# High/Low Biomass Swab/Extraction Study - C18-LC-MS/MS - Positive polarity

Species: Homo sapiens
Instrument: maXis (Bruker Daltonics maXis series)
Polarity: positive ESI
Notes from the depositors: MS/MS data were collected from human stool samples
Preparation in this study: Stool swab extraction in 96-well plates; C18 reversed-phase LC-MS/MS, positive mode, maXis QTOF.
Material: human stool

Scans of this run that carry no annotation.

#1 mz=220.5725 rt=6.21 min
88.053 : 67; 105.034 : 1000; 106.036 : 137; 163.076 : 144; 179.004 : 199; 180.007 : 80; 197.013 : 287; 200.055 : 64; 203.110 : 69; 208.015 : 81; 209.064 : 670; 210.070 : 64; 212.987 : 93; 215.020 : 149; 218.042 : 67; 218.068 : 229; 218.193 : 66; 219.025 : 69

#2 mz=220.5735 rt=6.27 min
93.071 : 110; 95.084 : 114; 105.034 : 1000; 106.038 : 168; 157.051 : 147; 160.991 : 347; 162.099 : 115; 163.076 : 430; 169.119 : 108; 179.001 : 208; 193.023 : 100; 197.012 : 236; 202.133 : 102; 203.183 : 108; 209.066 : 729; 209.103 : 130; 215.023 : 153; 218.070 : 464

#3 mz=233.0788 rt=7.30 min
87.044 : 150; 97.099 : 59; 136.101 : 57; 146.977 : 79; 150.086 : 105; 155.140 : 86; 164.987 : 76; 172.095 : 191; 172.176 : 22; 172.802 : 65; 173.099 : 84; 190.109 : 64; 191.124 : 83; 200.134 : 115; 218.121 : 84; 233.078 : 1000

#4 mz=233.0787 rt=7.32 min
122.879 : 37; 135.094 : 107; 150.103 : 75; 172.099 : 191; 173.103 : 88; 188.094 : 69; 189.997 : 71; 192.827 : 22; 197.991 : 39; 198.030 : 24; 214.136 : 64; 218.067 : 97; 225.152 : 73; 233.078 : 1000

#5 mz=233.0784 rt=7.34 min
87.046 : 162; 107.086 : 140; 112.081 : 99; 162.991 : 138; 172.096 : 420; 173.101 : 292; 180.997 : 157; 233.080 : 1000

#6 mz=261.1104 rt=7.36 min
80.034 : 95; 101.060 : 87; 127.109 : 9; 147.115 : 94; 169.114 : 111; 171.108 : 83; 184.097 : 19; 186.112 : 85; 188.152 : 83; 205.115 : 65; 215.083 : 80; 237.082 : 71; 243.231 : 66; 258.256 : 20; 261.112 : 1000

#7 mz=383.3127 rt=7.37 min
97.100 : 183; 124.090 : 77; 141.058 : 77; 143.067 : 76; 145.106 : 72; 147.116 : 89; 157.106 : 80; 161.131 : 82; 203.144 : 76; 215.179 : 80; 236.993 : 79; 243.210 : 98; 331.309 : 87; 364.319 : 87; 364.335 : 72; 381.242 : 75; 381.385 : 162; 383.312 : 1000

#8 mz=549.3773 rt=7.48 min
149.062 : 62; 179.044 : 57; 217.108 : 55; 223.140 : 59; 247.104 : 56; 317.246 : 58; 332.174 : 62; 337.109 : 126; 338.110 : 86; 381.186 : 60; 383.333 : 59; 421.217 : 70; 494.780 : 65; 535.363 : 78; 546.402 : 108; 547.358 : 166; 547.435 : 57; 549.375 : 1000

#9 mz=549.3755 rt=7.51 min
87.044 : 84; 125.131 : 91; 134.106 : 96; 179.117 : 87; 189.176 : 112; 194.088 : 91; 233.074 : 96; 333.243 : 116; 337.105 : 133; 350.211 : 90; 430.274 : 90; 455.358 : 90; 487.351 : 87; 511.138 : 91; 535.355 : 86; 546.406 : 184; 547.358 : 248; 549.373 : 1000

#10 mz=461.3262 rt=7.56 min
95.082 : 98; 135.114 : 85; 163.146 : 124; 177.088 : 84; 185.093 : 102; 199.023 : 251; 233.086 : 96; 267.247 : 85; 273.094 : 101; 285.212 : 84; 329.156 : 148; 400.333 : 104; 425.338 : 151; 426.344 : 111; 443.348 : 130; 445.337 : 134; 459.371 : 145; 461.323 : 1000

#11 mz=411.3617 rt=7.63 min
95.084 : 225; 99.082 : 300; 109.103 : 382; 120.083 : 212; 134.111 : 212; 147.125 : 246; 157.102 : 573; 161.135 : 362; 200.233 : 232; 205.016 : 229; 213.170 : 239; 230.159 : 222; 270.200 : 215; 287.249 : 225; 363.339 : 218; 393.348 : 495; 409.372 : 307; 411.366 : 1000

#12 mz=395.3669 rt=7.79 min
85.102 : 224; 105.071 : 204; 109.102 : 212; 111.116 : 218; 123.116 : 179; 133.088 : 224; 147.116 : 159; 148.115 : 185; 157.097 : 216; 159.118 : 183; 161.136 : 189; 179.175 : 216; 185.139 : 183; 187.152 : 226; 350.312 : 169; 361.311 : 171; 393.209 : 222; 395.367 : 1000

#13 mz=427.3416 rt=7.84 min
95.050 : 214; 95.083 : 187; 111.115 : 244; 121.102 : 232; 133.102 : 198; 137.135 : 187; 159.119 : 212; 187.152 : 302; 219.175 : 175; 282.280 : 179; 309.258 : 171; 329.277 : 171; 383.363 : 165; 410.380 : 165; 411.360 : 350; 425.293 : 242; 425.337 : 273; 427.344 : 1000

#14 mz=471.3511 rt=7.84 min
105.071 : 449; 109.099 : 405; 111.081 : 489; 153.089 : 545; 186.158 : 405; 192.198 : 416; 212.191 : 421; 224.169 : 376; 240.140 : 494; 263.229 : 511; 423.345 : 410; 425.327 : 449; 429.343 : 444; 452.362 : 523; 453.341 : 1000; 454.338 : 449; 469.348 : 877; 469.384 : 927

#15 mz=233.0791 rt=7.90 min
87.045 : 152; 95.088 : 110; 147.061 : 103; 170.999 : 110; 172.094 : 577; 173.100 : 88; 174.099 : 71; 175.084 : 115; 175.121 : 120; 178.826 : 115; 183.908 : 127; 207.122 : 110; 212.139 : 117; 214.130 : 90; 215.126 : 27; 219.096 : 147; 233.078 : 1000

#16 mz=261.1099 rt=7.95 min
107.082 : 95; 133.104 : 77; 157.085 : 51; 160.075 : 62; 163.146 : 70; 176.101 : 85; 184.099 : 82; 186.114 : 84; 191.133 : 93; 201.117 : 66; 203.827 : 54; 207.130 : 61; 217.137 : 98; 223.113 : 82; 232.127 : 89; 242.091 : 52; 243.147 : 85; 261.112 : 1000

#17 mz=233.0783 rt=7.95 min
86.057 : 89; 86.098 : 123; 86.111 : 39; 87.046 : 158; 130.087 : 124; 150.081 : 85; 172.096 : 485; 172.129 : 32; 173.097 : 181; 175.123 : 52; 191.122 : 75; 192.096 : 57; 199.056 : 80; 202.085 : 80; 212.142 : 80; 217.085 : 91; 233.078 : 1000

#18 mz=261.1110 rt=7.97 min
113.058 : 63; 160.095 : 76; 184.097 : 71; 189.126 : 54; 207.136 : 72; 215.150 : 59; 221.125 : 66; 221.803 : 50; 225.149 : 50; 227.167 : 34; 231.748 : 6; 238.111 : 6; 245.138 : 40; 259.115 : 128; 261.110 : 1000

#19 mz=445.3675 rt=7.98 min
95.048 : 1000; 95.086 : 606; 97.064 : 460; 113.062 : 530; 121.105 : 556; 123.077 : 419; 151.071 : 399; 151.145 : 556; 153.090 : 939; 187.148 : 429; 283.213 : 389; 313.292 : 364; 409.343 : 541; 425.378 : 737; 427.356 : 611; 428.362 : 485; 443.335 : 727; 445.362 : 692

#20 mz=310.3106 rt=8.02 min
83.086 : 289; 85.029 : 332; 93.067 : 265; 95.084 : 294; 97.066 : 332; 100.076 : 275; 114.095 : 384; 128.108 : 299; 142.122 : 265; 145.129 : 270; 163.151 : 275; 180.850 : 270; 227.165 : 284; 251.275 : 332; 253.248 : 460; 266.257 : 265; 271.259 : 270; 310.307 : 1000

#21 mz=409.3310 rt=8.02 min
87.943 : 565; 95.051 : 565; 119.085 : 609; 135.119 : 792; 137.135 : 774; 149.142 : 678; 153.092 : 617; 163.108 : 591; 163.179 : 696; 167.106 : 548; 179.111 : 939; 217.193 : 913; 290.222 : 557; 320.797 : 548; 352.309 : 617; 365.278 : 557; 376.320 : 843; 407.386 : 1000

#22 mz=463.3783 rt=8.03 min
147.123 : 588; 149.132 : 684; 165.053 : 579; 177.095 : 632; 177.200 : 623; 179.068 : 561; 195.098 : 535; 209.117 : 824; 233.078 : 552; 283.246 : 702; 397.335 : 789; 399.353 : 605; 407.336 : 544; 427.359 : 991; 445.365 : 1000; 447.404 : 807; 449.367 : 842; 461.352 : 798

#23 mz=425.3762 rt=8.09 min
135.118 : 332; 151.152 : 280; 159.116 : 340; 187.146 : 474; 192.185 : 381; 203.178 : 410; 205.191 : 444; 207.176 : 455; 229.195 : 466; 231.213 : 429; 253.182 : 265; 269.225 : 362; 270.226 : 317; 281.227 : 302; 343.297 : 388; 407.330 : 403; 423.361 : 340; 425.379 : 1000

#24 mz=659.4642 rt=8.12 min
117.092 : 365; 175.136 : 439; 186.122 : 428; 215.145 : 605; 231.165 : 255; 233.080 : 277; 233.170 : 406; 273.180 : 539; 302.207 : 402; 319.132 : 380; 331.231 : 428; 348.917 : 258; 351.259 : 292; 447.295 : 417; 505.337 : 421; 563.366 : 321; 621.427 : 343; 657.480 : 1000

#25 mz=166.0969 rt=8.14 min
89.940 : 291; 95.059 : 195; 107.076 : 274; 109.075 : 75; 121.004 : 75; 122.069 : 140; 124.087 : 507; 124.107 : 17; 125.084 : 164; 125.910 : 158; 148.072 : 140; 150.066 : 151; 166.101 : 1000

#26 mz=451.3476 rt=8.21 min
109.097 : 484; 111.079 : 500; 133.106 : 1000; 135.117 : 492; 138.131 : 516; 162.142 : 476; 185.083 : 613; 187.136 : 556; 189.163 : 467; 194.141 : 459; 196.171 : 484; 201.164 : 951; 215.179 : 677; 217.187 : 524; 257.238 : 524; 261.220 : 492; 433.370 : 605; 449.319 : 1000

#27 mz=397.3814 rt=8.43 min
110.111 : 319; 119.085 : 298; 121.063 : 260; 123.082 : 260; 135.121 : 289; 135.142 : 294; 147.115 : 383; 161.130 : 477; 165.164 : 294; 173.129 : 277; 175.146 : 570; 235.257 : 315; 243.213 : 366; 257.234 : 319; 301.286 : 438; 378.343 : 260; 395.372 : 362; 397.383 : 1000

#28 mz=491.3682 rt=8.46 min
109.102 : 215; 119.087 : 171; 133.109 : 162; 143.012 : 212; 149.098 : 187; 172.134 : 176; 186.160 : 174; 191.108 : 171; 223.122 : 275; 233.119 : 157; 235.130 : 683; 242.190 : 168; 447.319 : 157; 451.961 : 275; 457.404 : 151; 477.473 : 171; 489.361 : 336; 491.365 : 1000

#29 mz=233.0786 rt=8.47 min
87.042 : 73; 119.082 : 62; 125.130 : 76; 134.092 : 86; 146.101 : 75; 147.880 : 44; 172.069 : 59; 172.097 : 204; 173.104 : 145; 186.106 : 72; 191.092 : 76; 193.109 : 58; 216.113 : 79; 233.079 : 1000

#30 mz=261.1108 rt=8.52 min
186.117 : 71; 187.120 : 69; 187.207 : 13; 200.129 : 63; 201.148 : 47; 218.120 : 46; 227.111 : 77; 227.162 : 67; 243.055 : 75; 243.182 : 8; 258.074 : 12; 261.111 : 1000

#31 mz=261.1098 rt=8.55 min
85.099 : 64; 109.104 : 55; 119.085 : 80; 122.025 : 61; 128.077 : 80; 174.070 : 106; 183.089 : 78; 184.105 : 57; 186.114 : 81; 218.132 : 19; 227.057 : 17; 236.231 : 9; 246.173 : 114; 258.985 : 47; 259.046 : 36; 259.116 : 28; 261.111 : 1000

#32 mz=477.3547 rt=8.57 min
132.088 : 32; 159.123 : 35; 166.125 : 39; 167.109 : 44; 177.118 : 38; 203.141 : 36; 221.078 : 35; 222.158 : 37; 268.112 : 33; 317.242 : 36; 354.405 : 32; 415.357 : 47; 448.203 : 32; 463.677 : 40; 475.247 : 35; 475.380 : 63; 475.438 : 34; 477.357 : 1000

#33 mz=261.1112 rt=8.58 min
97.064 : 46; 98.953 : 25; 101.060 : 62; 121.098 : 54; 122.071 : 23; 132.092 : 43; 157.941 : 36; 184.099 : 54; 189.083 : 59; 189.105 : 66; 200.133 : 59; 220.118 : 56; 243.789 : 49; 244.108 : 61; 257.225 : 62; 258.109 : 45; 261.113 : 1000

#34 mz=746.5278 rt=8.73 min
99.081 : 790; 115.073 : 715; 117.091 : 1000; 157.126 : 635; 175.134 : 940; 185.115 : 540; 243.152 : 955; 244.168 : 990; 273.184 : 810; 282.200 : 550; 331.228 : 770; 359.243 : 545; 505.338 : 865; 563.379 : 665; 679.459 : 680; 743.562 : 555; 744.560 : 715; 746.529 : 580

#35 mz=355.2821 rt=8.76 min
97.103 : 87; 99.046 : 124; 111.121 : 89; 125.139 : 113; 136.036 : 133; 141.136 : 191; 147.114 : 104; 266.254 : 91; 310.308 : 94; 319.306 : 137; 333.301 : 128; 337.284 : 96; 339.339 : 96; 353.186 : 141; 353.262 : 80; 353.298 : 113; 353.353 : 244; 355.283 : 1000

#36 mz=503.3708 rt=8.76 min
96.091 : 197; 124.085 : 170; 135.121 : 145; 147.122 : 147; 153.087 : 122; 184.213 : 122; 221.113 : 154; 233.116 : 335; 235.163 : 122; 247.163 : 143; 267.163 : 165; 268.044 : 122; 276.134 : 129; 347.271 : 124; 392.046 : 124; 496.784 : 152; 501.349 : 1000; 503.369 : 767

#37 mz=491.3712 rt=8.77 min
95.084 : 52; 189.088 : 60; 193.997 : 53; 197.153 : 64; 205.115 : 56; 208.110 : 51; 209.115 : 74; 225.170 : 55; 233.082 : 56; 233.112 : 74; 321.242 : 50; 343.229 : 54; 449.341 : 83; 451.355 : 190; 452.358 : 62; 469.354 : 49; 489.352 : 244; 491.371 : 1000

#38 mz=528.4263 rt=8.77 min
95.084 : 400; 119.091 : 411; 129.060 : 406; 155.076 : 330; 181.121 : 341; 191.095 : 357; 209.116 : 968; 263.164 : 330; 275.135 : 589; 320.145 : 330; 337.109 : 389; 493.389 : 1000; 494.393 : 406; 495.402 : 411; 511.402 : 476; 512.401 : 389; 526.813 : 389; 528.423 : 605

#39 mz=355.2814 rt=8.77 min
97.103 : 70; 126.098 : 46; 137.135 : 70; 171.147 : 73; 183.100 : 70; 207.182 : 90; 235.199 : 57; 246.154 : 93; 262.304 : 57; 266.286 : 73; 292.244 : 61; 338.339 : 58; 350.899 : 50; 353.257 : 53; 353.352 : 58; 353.388 : 58; 353.429 : 36; 355.283 : 1000

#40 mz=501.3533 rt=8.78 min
133.100 : 143; 137.091 : 135; 193.148 : 92; 194.133 : 103; 201.165 : 101; 219.090 : 98; 233.111 : 156; 264.239 : 138; 299.257 : 135; 375.287 : 119; 376.292 : 106; 431.384 : 98; 481.212 : 109; 481.436 : 98; 482.391 : 103; 498.381 : 93; 499.364 : 272; 501.355 : 1000

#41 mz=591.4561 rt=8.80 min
115.118 : 146; 149.115 : 128; 191.034 : 116; 195.099 : 133; 246.101 : 116; 321.178 : 114; 335.191 : 141; 335.215 : 233; 347.737 : 164; 400.213 : 112; 425.352 : 109; 479.395 : 106; 519.397 : 148; 552.374 : 141; 575.423 : 160; 588.390 : 172; 589.425 : 830; 591.456 : 1000

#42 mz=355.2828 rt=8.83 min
109.101 : 91; 114.089 : 63; 175.126 : 55; 201.182 : 75; 218.096 : 56; 266.250 : 59; 268.200 : 68; 270.154 : 59; 284.298 : 67; 285.126 : 60; 307.317 : 80; 309.128 : 83; 312.181 : 59; 331.326 : 76; 353.044 : 57; 353.267 : 63; 353.354 : 262; 355.282 : 1000

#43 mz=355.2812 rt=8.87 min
83.906 : 99; 139.147 : 68; 163.992 : 78; 204.825 : 83; 227.956 : 78; 249.070 : 69; 270.926 : 89; 295.198 : 71; 311.355 : 74; 312.328 : 75; 326.135 : 86; 326.375 : 77; 331.318 : 74; 331.344 : 77; 337.309 : 81; 353.074 : 74; 353.350 : 113; 355.281 : 1000

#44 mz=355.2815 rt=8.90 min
122.063 : 106; 133.086 : 82; 183.057 : 120; 191.174 : 114; 241.090 : 104; 253.283 : 99; 260.247 : 106; 313.311 : 110; 320.255 : 97; 329.205 : 83; 331.319 : 120; 338.274 : 89; 339.233 : 93; 339.345 : 95; 353.271 : 83; 353.316 : 82; 353.351 : 139; 355.281 : 1000

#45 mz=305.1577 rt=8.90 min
86.102 : 31; 97.075 : 169; 111.050 : 265; 113.058 : 131; 167.144 : 146; 206.124 : 42; 214.086 : 142; 234.218 : 212; 264.032 : 150; 266.150 : 208; 269.142 : 200; 286.161 : 161; 288.078 : 142; 289.152 : 150; 290.269 : 131; 303.149 : 196; 303.176 : 188; 305.160 : 1000

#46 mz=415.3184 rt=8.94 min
119.083 : 109; 135.117 : 115; 147.049 : 103; 160.123 : 206; 161.130 : 115; 177.162 : 140; 209.029 : 122; 213.163 : 130; 230.171 : 113; 256.250 : 105; 302.153 : 126; 305.215 : 109; 395.325 : 138; 395.369 : 239; 413.280 : 128; 413.328 : 223; 413.387 : 229; 415.318 : 1000

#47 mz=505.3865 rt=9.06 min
80.949 : 65; 95.049 : 60; 194.086 : 71; 203.141 : 65; 205.130 : 69; 219.102 : 65; 221.114 : 62; 236.231 : 77; 243.213 : 67; 249.146 : 78; 254.110 : 72; 337.109 : 72; 471.476 : 86; 480.267 : 66; 490.433 : 69; 501.355 : 66; 503.405 : 109; 505.386 : 1000

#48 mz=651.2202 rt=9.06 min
99.078 : 95; 152.136 : 78; 227.198 : 100; 245.139 : 114; 256.241 : 79; 281.046 : 83; 295.147 : 93; 307.694 : 83; 333.295 : 115; 336.197 : 85; 337.106 : 1000; 338.109 : 256; 426.317 : 79; 489.320 : 90; 633.470 : 116; 648.453 : 125; 648.488 : 246; 649.477 : 212

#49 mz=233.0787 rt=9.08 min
87.041 : 87; 165.066 : 115; 169.078 : 87; 171.858 : 100; 172.097 : 271; 173.095 : 73; 174.062 : 23; 175.097 : 104; 185.887 : 77; 186.886 : 108; 190.903 : 83; 192.111 : 83; 214.110 : 106; 215.153 : 79; 233.080 : 1000

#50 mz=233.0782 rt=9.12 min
87.042 : 76; 126.849 : 37; 147.824 : 80; 150.076 : 47; 153.052 : 66; 158.081 : 42; 172.096 : 249; 173.101 : 116; 174.062 : 29; 190.181 : 43; 190.905 : 31; 191.098 : 61; 192.105 : 82; 193.109 : 67; 193.173 : 52; 217.099 : 52; 233.078 : 1000

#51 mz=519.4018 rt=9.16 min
101.059 : 119; 107.086 : 103; 109.100 : 109; 167.139 : 109; 233.116 : 174; 235.133 : 573; 236.134 : 113; 259.171 : 94; 261.101 : 109; 261.138 : 111; 298.226 : 98; 391.311 : 107; 462.355 : 102; 476.354 : 94; 516.374 : 109; 517.017 : 100; 517.383 : 764; 519.401 : 1000

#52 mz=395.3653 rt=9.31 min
95.088 : 383; 109.098 : 429; 111.096 : 442; 111.113 : 377; 133.104 : 377; 145.102 : 565; 147.118 : 390; 159.118 : 370; 257.222 : 617; 261.118 : 422; 327.315 : 429; 335.931 : 480; 337.102 : 377; 353.209 : 429; 378.262 : 390; 393.214 : 1000; 393.357 : 461; 393.393 : 383

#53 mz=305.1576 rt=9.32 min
125.089 : 162; 146.092 : 158; 149.075 : 155; 157.103 : 202; 165.977 : 121; 175.155 : 125; 205.070 : 121; 241.078 : 155; 247.170 : 141; 251.203 : 168; 259.158 : 104; 260.129 : 138; 261.150 : 138; 265.136 : 195; 291.284 : 47; 303.132 : 111; 303.222 : 205; 305.160 : 1000

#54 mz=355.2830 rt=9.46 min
135.078 : 74; 141.100 : 76; 142.127 : 81; 150.120 : 58; 153.156 : 55; 184.888 : 47; 280.256 : 65; 282.143 : 48; 295.117 : 45; 310.339 : 64; 311.170 : 78; 336.219 : 43; 338.351 : 63; 353.145 : 62; 353.190 : 65; 353.224 : 45; 353.351 : 127; 355.284 : 1000

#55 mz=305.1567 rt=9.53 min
82.958 : 190; 124.083 : 131; 159.103 : 146; 162.109 : 146; 177.054 : 146; 177.078 : 150; 187.111 : 174; 194.912 : 125; 220.066 : 165; 225.140 : 118; 230.129 : 131; 245.126 : 100; 246.142 : 174; 264.110 : 115; 289.136 : 103; 302.377 : 90; 303.140 : 168; 305.157 : 1000

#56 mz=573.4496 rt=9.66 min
124.081 : 77; 157.085 : 59; 163.111 : 62; 232.087 : 62; 261.075 : 67; 261.148 : 486; 262.144 : 149; 289.178 : 72; 317.220 : 137; 337.099 : 208; 339.110 : 57; 357.278 : 94; 411.361 : 78; 551.669 : 57; 571.335 : 67; 571.485 : 67; 571.732 : 58; 573.448 : 1000

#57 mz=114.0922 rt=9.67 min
96.077 : 64; 114.092 : 1000

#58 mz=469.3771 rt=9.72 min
86.094 : 244; 104.979 : 378; 117.099 : 236; 204.023 : 218; 207.124 : 222; 209.172 : 218; 226.111 : 222; 233.085 : 173; 261.116 : 182; 265.158 : 227; 287.179 : 324; 288.184 : 227; 325.116 : 191; 337.094 : 280; 348.212 : 267; 373.190 : 182; 451.357 : 222; 469.375 : 1000

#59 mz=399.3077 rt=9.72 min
97.105 : 119; 109.104 : 105; 135.084 : 112; 148.979 : 101; 155.103 : 97; 168.058 : 169; 215.179 : 143; 239.155 : 130; 300.206 : 110; 318.018 : 136; 333.079 : 108; 342.194 : 97; 353.287 : 97; 379.314 : 119; 397.251 : 103; 397.345 : 207; 397.375 : 193; 399.307 : 1000

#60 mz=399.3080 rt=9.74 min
135.115 : 196; 162.093 : 156; 212.093 : 193; 254.094 : 153; 264.017 : 189; 277.908 : 236; 284.261 : 193; 337.113 : 163; 339.109 : 163; 355.199 : 159; 382.344 : 156; 383.224 : 169; 388.809 : 153; 397.173 : 176; 397.252 : 166; 397.317 : 169; 397.355 : 252; 399.308 : 1000

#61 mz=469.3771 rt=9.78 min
89.028 : 123; 129.103 : 91; 172.092 : 111; 199.159 : 84; 234.739 : 88; 254.102 : 112; 256.893 : 107; 331.160 : 102; 334.228 : 75; 362.869 : 86; 384.037 : 139; 407.421 : 84; 423.366 : 77; 429.285 : 81; 449.383 : 105; 464.255 : 79; 464.992 : 88; 469.375 : 1000

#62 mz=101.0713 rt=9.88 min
75.852 : 161; 86.564 : 151; 101.072 : 1000

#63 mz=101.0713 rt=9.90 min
100.058 : 184; 100.086 : 150; 100.949 : 195; 101.072 : 1000; 101.109 : 195

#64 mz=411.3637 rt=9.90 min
95.082 : 189; 101.081 : 243; 109.107 : 214; 135.119 : 259; 149.135 : 189; 151.882 : 221; 153.129 : 164; 163.107 : 309; 176.027 : 202; 177.163 : 192; 185.120 : 218; 238.017 : 208; 280.274 : 189; 348.331 : 214; 349.345 : 180; 376.320 : 338; 409.435 : 224; 411.361 : 1000

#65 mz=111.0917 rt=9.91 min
86.054 : 47; 111.092 : 1000

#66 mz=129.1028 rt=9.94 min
113.081 : 78; 129.103 : 1000

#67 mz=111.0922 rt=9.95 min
110.071 : 192; 111.054 : 49; 111.092 : 1000; 111.151 : 22

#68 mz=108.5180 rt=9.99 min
77.998 : 369; 78.024 : 45; 84.002 : 313; 86.008 : 257; 86.026 : 307; 87.005 : 475; 95.034 : 341; 96.009 : 1000; 97.012 : 475; 98.015 : 833; 100.016 : 207; 104.039 : 313; 104.896 : 196

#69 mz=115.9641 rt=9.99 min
74.939 : 141; 92.949 : 146; 97.967 : 128; 98.960 : 154; 104.953 : 128; 113.871 : 39; 115.964 : 1000

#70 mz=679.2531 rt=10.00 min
191.037 : 182; 198.938 : 196; 201.002 : 140; 241.841 : 169; 276.231 : 146; 311.083 : 138; 323.177 : 185; 323.205 : 159; 331.848 : 148; 337.107 : 291; 337.139 : 130; 365.135 : 1000; 365.197 : 164; 366.141 : 323; 461.958 : 130; 524.681 : 138; 549.934 : 161; 611.650 : 156

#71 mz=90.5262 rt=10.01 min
77.016 : 48; 77.999 : 44; 78.999 : 43; 79.019 : 308; 80.000 : 44; 86.004 : 45; 87.003 : 282; 88.003 : 226; 88.023 : 1000; 89.023 : 45

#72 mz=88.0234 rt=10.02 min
74.938 : 196; 77.006 : 208; 77.998 : 150; 79.000 : 135; 79.016 : 175; 82.996 : 135; 84.991 : 135; 86.007 : 1000; 86.061 : 163; 86.085 : 178

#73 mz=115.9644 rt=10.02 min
83.926 : 162; 90.950 : 241; 94.011 : 151; 97.969 : 176; 98.060 : 147; 98.957 : 252; 102.940 : 183; 104.006 : 234; 104.025 : 245; 106.942 : 115; 113.035 : 227; 113.964 : 356; 114.064 : 122; 115.964 : 1000

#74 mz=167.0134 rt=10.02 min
84.960 : 936; 85.105 : 49; 97.967 : 59; 101.948 : 46; 102.973 : 51; 103.980 : 48; 105.110 : 46; 105.962 : 73; 120.986 : 70; 125.986 : 1000; 126.974 : 93; 128.018 : 69; 131.937 : 49; 143.998 : 785; 144.999 : 52; 155.012 : 51; 162.007 : 324; 164.051 : 48
